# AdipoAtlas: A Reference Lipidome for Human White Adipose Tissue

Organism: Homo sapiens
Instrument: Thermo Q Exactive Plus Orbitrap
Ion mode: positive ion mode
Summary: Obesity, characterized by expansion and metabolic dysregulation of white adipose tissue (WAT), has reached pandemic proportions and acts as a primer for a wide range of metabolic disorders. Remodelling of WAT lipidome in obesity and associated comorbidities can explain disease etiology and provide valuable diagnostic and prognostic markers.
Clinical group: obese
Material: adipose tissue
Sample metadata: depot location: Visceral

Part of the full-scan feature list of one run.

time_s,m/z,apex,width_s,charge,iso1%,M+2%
626,214.084,1.0e6,5,-,-,-
627,102.092,3.4e6,10,-,-,-
628,226.951,1.8e6,9,-,-,-
633,393.297,3.0e6,11,1,21,3
634,388.342,1.7e6,11,1,23,3
634,114.092,1.2e6,9,-,-,-
634,121.966,8.0e5,134,-,-,-
634,223.096,6.9e5,7,-,-,-
634,141.000,3.6e6,7,-,-,-
634,103.956,1.5e6,26,-,-,-
634,214.084,1.3e6,10,-,-,-
634,401.341,1.1e6,9,1,30,-
634,105.954,6.6e5,25,-,-,-
636,100.076,6.0e6,3,-,-,-
636,214.095,9.9e5,33,-,-,-
637,159.011,1.1e6,10,-,-,-
637,214.094,8.7e5,12,-,-,-
637,355.321,6.9e5,8,1,22,-
637,377.302,5.9e5,8,-,-,-
638,102.092,3.3e6,10,-,-,-
638,100.076,5.9e6,3,-,-,-
638,374.282,7.3e5,8,1,26,10
638,214.085,6.0e5,2,-,-,-
640,226.951,1.8e6,16,-,-,-
641,146.980,4.8e6,52,-,-,-
641,358.308,2.2e6,9,-,-,-
641,214.084,1.1e6,7,-,-,-
641,403.357,9.4e5,9,-,-,-
641,319.299,5.7e5,9,1,32,-
641,149.023,1.7e6,25,-,-,-
641,177.055,1.6e6,65,-,-,-
644,118.065,2.2e6,174,-,-,-
645,125.986,1.1e6,8,-,-,-
646,223.096,7.7e5,12,1,18,-
646,159.011,1.1e6,6,-,-,-
646,350.305,7.6e5,10,1,24,-
646,325.310,6.3e5,9,1,25,-
646,342.337,6.0e5,9,1,25,-
647,214.084,9.7e5,7,-,-,-
648,359.315,1.5e6,8,1,25,-
648,397.271,1.2e6,15,1,26,-
648,376.342,9.5e5,8,1,22,-
648,407.313,7.5e5,12,1,33,8
650,114.092,1.2e6,24,-,-,-
650,214.084,9.4e5,6,-,-,-
650,217.089,8.3e5,127,-,-,-
650,223.096,7.2e5,3,-,-,-
651,159.011,1.2e6,5,-,-,-
651,146.980,4.7e6,8,-,-,-
651,423.347,8.1e5,10,1,32,-
652,171.149,7.1e5,515,-,-,-
653,103.956,1.5e6,32,-,-,-
655,102.092,3.4e6,18,-,-,-
655,159.011,1.1e6,3,-,-,-
655,214.084,1.0e6,7,-,-,-
655,338.342,6.7e5,11,-,-,-
656,100.076,5.9e6,2,-,-,-
659,100.076,5.8e6,2,-,-,-
660,214.084,1.1e6,12,-,-,-
661,102.092,3.6e6,7,-,-,-
663,114.092,1.3e6,6,-,-,-
663,214.095,9.1e5,12,1,10,-
663,159.030,6.5e5,4,-,-,-
665,105.954,6.2e5,11,-,-,-
666,146.980,4.8e6,23,-,-,-
667,226.951,2.3e6,18,-,-,-
667,149.023,1.5e6,4,-,-,-
667,159.011,1.2e6,16,-,-,-
668,114.092,1.2e6,4,-,-,-
668,614.423,6.1e5,14,3,104,-
670,105.954,6.1e5,5,-,-,-
672,463.378,1.5e6,11,1,32,-
672,214.095,9.9e5,15,-,-,-
673,312.326,6.1e5,10,1,24,-
673,149.023,1.7e6,14,-,-,-
673,159.011,1.1e6,2,-,-,-
673,599.748,5.8e5,15,3,108,-
675,141.000,3.7e6,5,-,-,-
676,100.076,6.2e6,9,-,-,-
676,159.011,1.2e6,3,-,-,-
676,324.326,8.4e5,10,1,22,-
677,103.956,1.4e6,28,-,-,-
679,114.092,1.2e6,19,-,-,-
679,223.096,8.2e5,12,-,-,-
681,141.000,3.6e6,6,-,-,-
681,214.084,1.1e6,10,-,-,-
682,159.011,1.1e6,7,-,-,-
683,226.951,2.4e6,18,-,-,-
683,102.092,3.2e6,9,-,-,-
685,159.011,1.1e6,8,-,-,-
687,226.951,2.4e6,4,-,-,-
687,159.030,7.2e5,28,-,-,-
688,100.076,5.9e6,4,-,-,-
688,149.023,1.6e6,6,-,-,-
688,824.565,6.1e5,15,1,44,-
689,368.425,6.0e5,13,-,-,-
690,100.076,5.7e6,3,-,-,-
690,220.934,1.1e6,71,-,-,-
690,214.095,8.9e5,8,-,-,-
691,114.092,1.1e6,6,-,-,-
